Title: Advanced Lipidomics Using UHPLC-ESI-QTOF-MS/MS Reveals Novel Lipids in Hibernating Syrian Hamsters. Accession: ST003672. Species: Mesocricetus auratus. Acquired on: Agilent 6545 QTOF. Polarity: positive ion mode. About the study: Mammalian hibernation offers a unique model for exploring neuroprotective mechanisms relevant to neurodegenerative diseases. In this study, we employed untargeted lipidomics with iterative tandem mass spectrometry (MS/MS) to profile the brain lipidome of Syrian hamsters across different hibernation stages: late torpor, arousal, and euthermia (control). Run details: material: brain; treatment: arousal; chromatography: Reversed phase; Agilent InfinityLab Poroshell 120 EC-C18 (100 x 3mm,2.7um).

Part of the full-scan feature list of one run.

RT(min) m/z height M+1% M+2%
13.40 270.967 5.9e2 - -
13.40 300.289 5.9e2 - -
13.40 586.461 5.2e2 - -
13.42 801.636 7.8e2 - -
13.42 273.184 6.2e2 - -
13.42 565.966 5.3e2 - -
13.44 780.707 2.0e3 - -
13.44 707.702 1.9e3 - -
13.44 709.683 9.8e2 - -
13.44 449.035 5.6e2 - -
13.45 811.679 1.2e3 49 -
13.45 919.703 8.9e2 72 -
13.45 965.808 8.3e2 - -
13.45 991.828 8.3e2 66 -
13.45 454.373 6.5e2 - -
13.45 528.408 5.7e2 - -
13.45 192.138 5.7e2 - -
13.47 806.723 2.2e3 - -
13.47 167.154 1.9e3 - -
13.47 357.147 1.4e3 - -
13.47 827.654 8.4e2 73 -
13.47 904.726 8.0e2 - -
13.49 898.770 1.7e3 86 -
13.50 1687.471 2.0e3 154 -
13.50 741.654 1.8e3 58 -
13.50 1647.446 1.0e3 115 -
13.50 832.738 1.0e3 - -
13.50 251.185 6.9e2 - -
13.50 120.984 6.4e2 - -
13.50 864.847 5.6e2 - -
13.50 853.667 5.6e2 - -
13.50 498.400 5.5e2 - -
13.50 148.097 5.1e2 - -
13.52 873.765 3.0e3 56 -
13.52 903.729 9.9e2 - -
13.52 481.025 6.2e2 - -
13.52 837.694 5.7e2 - -
13.52 617.007 5.1e2 - -
13.52 262.981 5.0e2 - -
13.54 383.329 5.4e2 - -
